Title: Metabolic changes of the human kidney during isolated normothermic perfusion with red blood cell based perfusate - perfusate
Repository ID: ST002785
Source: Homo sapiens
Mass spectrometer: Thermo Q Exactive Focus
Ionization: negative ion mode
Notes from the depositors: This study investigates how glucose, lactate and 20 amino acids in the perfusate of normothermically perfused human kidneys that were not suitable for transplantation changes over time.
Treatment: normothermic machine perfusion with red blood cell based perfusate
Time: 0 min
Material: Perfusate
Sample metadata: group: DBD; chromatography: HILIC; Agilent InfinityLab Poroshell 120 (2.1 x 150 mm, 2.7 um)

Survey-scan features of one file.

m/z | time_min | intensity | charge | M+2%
790.826 | 11.73 | 1.8e6 | - | -
878.806 | 11.73 | 1.8e6 | - | -
528.888 | 11.73 | 1.4e6 | - | -
202.916 | 11.73 | 9.2e5 | - | -
731.390 | 11.73 | 5.4e5 | - | -
284.896 | 11.73 | 4.8e5 | - | -
582.803 | 11.73 | 4.7e5 | - | -
351.100 | 11.73 | 4.0e5 | - | -
466.863 | 11.73 | 3.6e5 | - | -
174.956 | 11.73 | 9.6e8 | - | -
192.023 | 11.74 | 6.8e5 | - | -
759.934 | 11.75 | 3.5e5 | - | -
995.327 | 11.75 | 3.2e5 | - | -
791.828 | 11.75 | 3.1e5 | - | -
374.866 | 11.75 | 3.7e5 | - | -
975.296 | 11.75 | 3.5e5 | - | -
156.946 | 11.76 | 1.5e8 | - | -
175.959 | 11.76 | 1.1e7 | - | -
80.975 | 11.76 | 2.2e6 | - | -
158.950 | 11.76 | 1.6e6 | - | -
203.415 | 11.76 | 9.6e5 | - | -
350.745 | 11.76 | 4.9e5 | - | -
460.860 | 11.76 | 4.4e5 | - | -
76.979 | 11.76 | 3.3e5 | - | -
702.846 | 11.77 | 6.7e6 | 1 | -
174.895 | 11.77 | 2.2e6 | - | -
78.958 | 11.77 | 2.1e6 | - | -
200.953 | 11.77 | 6.5e5 | - | -
887.319 | 11.77 | 4.5e5 | - | -
138.935 | 11.77 | 4.4e5 | - | -
799.338 | 11.77 | 4.3e5 | - | -
639.006 | 11.77 | 3.5e5 | - | -
78.956 | 11.77 | 3.5e5 | - | -
372.902 | 11.77 | 1.7e6 | - | -
527.887 | 11.77 | 1.7e6 | - | -
358.905 | 11.77 | 6.1e5 | - | -
408.835 | 11.77 | 5.3e5 | - | -
819.371 | 11.78 | 5.5e5 | - | -
80.974 | 11.79 | 2.2e6 | - | -
526.884 | 11.79 | 4.4e7 | - | -
174.906 | 11.79 | 4.2e5 | - | -
554.844 | 11.79 | 2.9e5 | - | -
350.920 | 11.80 | 3.1e8 | 1 | 2
176.960 | 11.80 | 1.1e7 | - | -
462.042 | 11.80 | 3.5e6 | - | -
638.005 | 11.80 | 1.5e6 | - | -
256.938 | 11.80 | 1.1e6 | - | -
583.974 | 11.80 | 8.2e5 | - | -
726.791 | 11.80 | 7.6e5 | - | -
275.881 | 11.80 | 5.7e5 | - | -
550.829 | 11.80 | 5.5e5 | - | -
432.903 | 11.80 | 4.9e5 | - | -
203.914 | 11.80 | 3.8e5 | - | -
450.875 | 11.80 | 3.6e5 | - | -
444.031 | 11.80 | 1.4e6 | - | -
548.866 | 11.80 | 8.0e5 | - | -
78.958 | 11.81 | 2.0e6 | - | -
175.021 | 11.81 | 9.2e5 | - | -
252.933 | 11.82 | 9.0e5 | - | -
372.879 | 11.82 | 5.7e5 | - | -
392.876 | 11.84 | 3.0e6 | - | -
274.881 | 11.84 | 4.7e6 | - | -
174.893 | 11.86 | 1.6e6 | - | -
175.016 | 11.86 | 1.2e6 | - | -
78.958 | 11.87 | 1.8e6 | - | -
234.923 | 11.87 | 1.7e6 | - | -
78.958 | 11.88 | 1.5e6 | - | -
332.910 | 11.91 | 3.6e5 | - | -
120.038 | 11.92 | 9.2e5 | - | -
78.958 | 11.93 | 1.2e6 | - | -
89.024 | 11.96 | 8.4e5 | - | -
175.017 | 11.97 | 1.0e6 | - | -
94.980 | 11.97 | 6.6e5 | - | -
78.958 | 11.98 | 1.1e6 | - | -
73.029 | 11.98 | 7.8e5 | - | -
174.896 | 12.00 | 8.0e5 | - | -
305.875 | 12.00 | 4.1e5 | 2 | -
78.958 | 12.01 | 9.3e5 | - | -
78.958 | 12.05 | 8.8e5 | - | -
78.958 | 12.09 | 7.5e5 | - | -
564.840 | 12.11 | 1.5e6 | - | -
78.958 | 12.11 | 8.4e5 | - | -
174.892 | 12.16 | 4.0e5 | - | -
390.873 | 12.16 | 4.0e5 | - | -
78.959 | 12.16 | 6.3e5 | - | -
388.876 | 12.17 | 5.8e6 | - | -
78.958 | 12.18 | 6.5e5 | - | -
157.994 | 12.19 | 1.1e6 | - | -
602.795 | 12.21 | 3.5e5 | - | -
174.894 | 12.22 | 5.8e5 | - | -
212.912 | 12.23 | 1.7e7 | - | -
272.933 | 12.23 | 3.2e6 | 1 | -
310.889 | 12.23 | 2.2e6 | 1 | 13
158.989 | 12.23 | 2.1e6 | - | -
426.832 | 12.23 | 1.1e6 | - | -
214.910 | 12.23 | 1.1e6 | - | -
73.029 | 12.23 | 7.9e5 | - | -
444.076 | 12.23 | 4.3e5 | - | -
142.975 | 12.23 | 3.8e5 | - | -
156.990 | 12.24 | 2.9e7 | - | -
308.900 | 12.24 | 8.7e5 | - | -
78.958 | 12.24 | 5.9e5 | - | -
499.998 | 12.24 | 3.4e5 | - | -
137.996 | 12.24 | 7.4e5 | - | -
254.967 | 12.25 | 3.4e5 | - | -
157.994 | 12.29 | 1.2e6 | - | -
158.970 | 12.29 | 7.2e5 | - | -
78.958 | 12.30 | 5.4e5 | - | -
174.895 | 12.33 | 4.6e5 | - | -
191.019 | 12.34 | 7.7e6 | 1 | 1
448.814 | 12.34 | 3.2e5 | - | -
291.083 | 12.34 | 1.6e6 | 1 | -
288.072 | 12.34 | 1.1e6 | 1 | -
78.958 | 12.34 | 5.6e5 | - | -
548.866 | 12.34 | 3.8e5 | - | -
294.915 | 12.35 | 4.5e6 | 1 | 6
165.019 | 12.35 | 1.9e6 | 1 | -
410.858 | 12.35 | 1.4e6 | 1 | 6
315.041 | 12.35 | 3.1e5 | - | -
175.060 | 12.36 | 8.3e5 | 1 | -
121.029 | 12.36 | 4.3e5 | 1 | -
175.019 | 12.36 | 4.1e5 | - | -
147.030 | 12.36 | 3.8e5 | - | -
239.016 | 12.36 | 7.1e5 | 1 | 10
195.051 | 12.37 | 5.4e6 | 1 | 1
174.893 | 12.37 | 3.5e5 | - | -
372.902 | 12.39 | 5.2e6 | - | -
432.840 | 12.39 | 8.1e5 | - | -
196.983 | 12.39 | 6.1e5 | - | -
141.060 | 12.39 | 3.7e5 | - | -
398.900 | 12.39 | 3.2e5 | - | -
78.958 | 12.39 | 5.3e5 | - | -
514.843 | 12.39 | 3.2e5 | - | -
376.918 | 12.40 | 8.6e5 | - | -
292.926 | 12.40 | 6.4e5 | - | -
316.897 | 12.40 | 6.4e5 | - | -
238.994 | 12.40 | 1.4e6 | - | -
262.955 | 12.40 | 5.4e5 | 1 | -
394.884 | 12.43 | 3.7e6 | 1 | -
278.986 | 12.43 | 6.2e5 | - | -
458.921 | 12.43 | 3.6e5 | 1 | -
360.988 | 12.43 | 3.3e5 | - | -
257.963 | 12.43 | 3.3e5 | - | -
320.996 | 12.44 | 9.4e5 | - | -
344.957 | 12.44 | 2.9e5 | 1 | -
121.031 | 12.44 | 4.1e5 | - | -
178.972 | 12.46 | 4.1e5 | - | -
140.971 | 12.47 | 6.4e5 | - | -
403.000 | 12.47 | 3.7e5 | - | -
196.938 | 12.49 | 4.5e7 | 1 | -
158.939 | 12.49 | 8.9e5 | - | -
256.959 | 12.49 | 9.2e6 | - | -
416.866 | 12.49 | 2.7e6 | - | -
198.942 | 12.51 | 5.8e5 | - | -
141.063 | 12.52 | 5.2e5 | - | -
155.032 | 12.52 | 3.7e5 | - | -
140.971 | 12.53 | 9.1e5 | - | -
89.024 | 12.54 | 1.0e6 | - | -
360.944 | 12.54 | 7.1e6 | - | -
194.906 | 12.54 | 1.8e6 | - | -
279.945 | 12.54 | 8.8e5 | - | -
580.872 | 12.54 | 5.0e5 | - | -
388.029 | 12.54 | 4.8e5 | 1 | -
291.007 | 12.54 | 4.0e5 | - | -
142.996 | 12.55 | 2.1e6 | - | -
78.958 | 12.55 | 4.6e5 | - | -
280.945 | 12.55 | 4.1e5 | - | -
264.926 | 12.55 | 4.0e5 | - | -
143.021 | 12.55 | 3.2e6 | 1 | -
142.020 | 12.56 | 1.5e7 | - | -
361.947 | 12.56 | 3.6e5 | - | -
122.022 | 12.56 | 2.0e6 | - | -
172.958 | 12.56 | 9.3e5 | - | -
116.928 | 12.57 | 4.9e6 | - | -
127.001 | 12.57 | 3.8e6 | - | -
101.981 | 12.57 | 4.8e5 | - | -
551.031 | 12.57 | 3.0e5 | - | -
141.017 | 12.58 | 3.3e8 | - | -
300.923 | 12.58 | 3.8e6 | 1 | -
87.009 | 12.58 | 7.5e5 | - | -
368.976 | 12.58 | 5.6e5 | - | -
520.851 | 12.58 | 3.0e5 | - | -
223.020 | 12.58 | 3.8e7 | 1 | -
278.941 | 12.58 | 2.4e7 | - | -
305.023 | 12.58 | 1.6e7 | 1 | 2
181.009 | 12.58 | 1.5e7 | - | -
263.012 | 12.58 | 7.0e6 | - | -
382.926 | 12.58 | 2.0e6 | - | -
410.987 | 12.58 | 1.2e6 | - | -
368.081 | 12.58 | 1.1e6 | - | -
469.029 | 12.58 | 1.1e6 | - | -
427.018 | 12.58 | 9.2e5 | - | -
546.932 | 12.58 | 6.6e5 | - | -
492.990 | 12.58 | 5.1e5 | - | -
99.006 | 12.59 | 9.9e6 | - | -
286.973 | 12.59 | 9.0e5 | - | -
574.993 | 12.59 | 3.1e5 | 1 | -
195.905 | 12.60 | 3.0e5 | - | -
404.908 | 12.60 | 4.8e5 | - | -
140.972 | 12.61 | 8.7e5 | - | -
428.102 | 12.61 | 1.4e6 | - | -
524.951 | 12.61 | 8.3e5 | - | -
182.012 | 12.61 | 6.4e5 | - | -
209.004 | 12.61 | 5.8e5 | - | -
117.928 | 12.61 | 5.6e5 | - | -
264.015 | 12.61 | 4.7e5 | - | -
133.051 | 12.61 | 4.0e5 | - | -
387.025 | 12.62 | 4.4e6 | - | -
246.981 | 12.62 | 4.2e6 | - | -
345.015 | 12.62 | 3.4e6 | 1 | -
442.947 | 12.62 | 2.7e6 | - | -
328.984 | 12.62 | 2.0e6 | 1 | -
464.930 | 12.62 | 1.5e6 | - | -
498.869 | 12.62 | 1.1e6 | - | -
450.084 | 12.62 | 7.5e5 | - | -
352.945 | 12.62 | 3.5e5 | - | -
532.087 | 12.62 | 3.1e5 | - | -
450.979 | 12.62 | 2.9e5 | - | -
225.024 | 12.62 | 4.7e5 | - | -
141.061 | 12.63 | 8.4e5 | - | -
140.973 | 12.63 | 6.0e5 | - | -
224.999 | 12.63 | 3.9e5 | - | -
78.958 | 12.65 | 3.9e5 | - | -
140.973 | 12.67 | 7.5e5 | - | -
340.915 | 12.69 | 5.9e5 | - | -
141.063 | 12.69 | 5.6e5 | - | -
258.986 | 12.70 | 3.5e5 | - | -
146.966 | 12.71 | 9.2e5 | - | -
141.061 | 12.71 | 7.6e5 | - | -
78.958 | 12.71 | 4.1e5 | - | -
144.975 | 12.71 | 4.0e5 | - | -
270.942 | 12.71 | 4.2e5 | - | -
302.902 | 12.71 | 3.2e5 | - | -
258.913 | 12.72 | 1.0e6 | - | -
204.970 | 12.73 | 1.5e6 | - | -
100.985 | 12.73 | 9.5e5 | - | -
218.920 | 12.74 | 3.8e5 | - | -
73.029 | 12.77 | 7.8e5 | - | -
236.931 | 12.77 | 7.2e5 | - | -
140.971 | 12.77 | 5.0e5 | - | -
162.960 | 12.77 | 4.4e5 | - | -
121.031 | 12.78 | 3.9e5 | - | -
176.983 | 12.79 | 9.2e5 | - | -
141.062 | 12.84 | 5.4e5 | - | -
484.024 | 12.84 | 4.2e5 | - | -
146.045 | 12.90 | 6.4e5 | - | -
147.029 | 12.92 | 3.8e5 | - | -
165.019 | 12.93 | 2.2e6 | 1 | -
175.060 | 12.93 | 8.6e5 | 1 | -
357.103 | 12.93 | 5.7e5 | - | -
121.029 | 12.93 | 4.3e5 | - | -
78.958 | 12.93 | 3.9e5 | - | -
315.041 | 12.96 | 3.6e5 | - | -
216.853 | 12.98 | 4.3e5 | - | -
192.023 | 12.99 | 4.3e5 | - | -
291.083 | 13.00 | 1.8e6 | 1 | 2
288.072 | 13.00 | 1.6e6 | 1 | 2
174.895 | 13.01 | 3.1e5 | - | -
191.019 | 13.01 | 6.6e6 | - | -
175.018 | 13.04 | 3.0e5 | - | -
78.959 | 13.06 | 3.4e5 | - | -
78.958 | 13.13 | 3.3e5 | - | -
121.031 | 13.18 | 4.3e5 | - | -
78.958 | 13.18 | 3.1e5 | - | -
78.958 | 13.26 | 3.1e5 | - | -
350.920 | 13.35 | 8.1e6 | 1 | -
78.958 | 13.42 | 3.1e5 | - | -
462.042 | 13.43 | 1.0e6 | - | -
121.031 | 13.62 | 4.6e5 | - | -
216.853 | 13.70 | 9.0e5 | - | -
121.031 | 13.91 | 4.7e5 | - | -
216.853 | 14.61 | 9.9e5 | - | -
274.882 | 14.68 | 5.0e6 | - | -
275.881 | 14.69 | 5.1e5 | - | -
392.876 | 15.65 | 3.7e5 | 1 | -
184.136 | 16.05 | 1.3e6 | - | -
216.853 | 16.27 | 1.4e6 | - | -
294.830 | 16.27 | 3.4e5 | 1 | 10
217.853 | 16.27 | 3.0e5 | - | -
145.098 | 16.34 | 8.8e5 | - | -
173.009 | 17.68 | 8.2e5 | - | -
121.031 | 18.09 | 6.2e5 | - | -
112.985 | 18.24 | 6.7e5 | - | -
227.005 | 18.33 | 1.2e6 | 1 | 7
119.035 | 18.45 | 2.0e7 | - | -
120.038 | 18.49 | 9.7e5 | - | -
156.998 | 18.59 | 3.0e5 | - | -
166.983 | 18.75 | 2.2e6 | - | -
346.099 | 18.77 | 1.1e7 | - | -
155.001 | 18.77 | 8.6e6 | - | -
352.858 | 18.77 | 3.6e5 | - | -
252.934 | 18.87 | 2.1e6 | - | -
156.001 | 18.87 | 4.5e5 | - | -
312.900 | 18.87 | 3.6e5 | - | -
330.911 | 18.88 | 7.1e5 | - | -
234.923 | 18.89 | 2.3e6 | - | -
348.095 | 18.93 | 7.4e5 | - | -
347.101 | 19.02 | 1.5e6 | - | -
194.906 | 19.18 | 9.4e6 | - | -
195.905 | 19.18 | 1.5e6 | - | -
315.041 | 19.19 | 1.3e6 | - | -
272.883 | 19.19 | 7.3e5 | - | -
284.919 | 19.19 | 3.7e5 | - | -
196.903 | 19.26 | 4.3e5 | - | -
291.083 | 19.34 | 1.2e6 | - | -
192.911 | 19.34 | 4.9e5 | - | -
288.073 | 19.36 | 2.3e6 | 1 | -
286.078 | 19.80 | 8.3e6 | - | -
166.054 | 19.85 | 3.5e6 | - | -
247.990 | 19.91 | 4.5e5 | - | -
172.958 | 20.15 | 1.0e6 | - | -
287.081 | 20.16 | 7.4e5 | - | -
235.953 | 20.23 | 1.0e6 | - | -
94.980 | 20.39 | 4.5e6 | - | -
115.007 | 21.36 | 7.5e5 | - | -
117.929 | 22.03 | 4.2e5 | - | -
135.971 | 22.03 | 3.9e5 | - | -
116.928 | 22.17 | 3.5e6 | - | -
283.264 | 22.76 | 1.3e6 | - | -
256.236 | 22.76 | 4.6e5 | - | -
109.040 | 22.78 | 3.4e5 | - | -
182.093 | 22.89 | 8.0e5 | - | -
212.075 | 22.91 | 5.0e6 | 1 | -
115.007 | 22.91 | 1.0e6 | - | -
158.072 | 22.91 | 6.4e5 | - | -
149.108 | 22.91 | 3.1e5 | - | -
147.093 | 22.92 | 9.0e5 | - | -
186.103 | 22.94 | 1.7e6 | - | -
200.119 | 22.94 | 5.1e5 | - | -
255.233 | 22.95 | 2.7e6 | - | -
216.853 | 22.95 | 1.1e6 | - | -
82.030 | 22.96 | 2.3e6 | - | -
73.029 | 22.97 | 8.4e5 | - | -
146.966 | 22.97 | 5.5e5 | - | -
349.073 | 22.97 | 3.2e5 | - | -
133.077 | 22.99 | 3.9e5 | - | -
134.894 | 22.99 | 1.7e6 | - | -
136.891 | 22.99 | 4.6e5 | - | -
163.087 | 22.99 | 4.1e5 | 1 | -
138.013 | 22.99 | 3.9e5 | - | -
161.913 | 22.99 | 3.8e5 | - | -
149.072 | 22.99 | 3.7e5 | - | -
117.004 | 22.99 | 3.6e5 | 1 | -
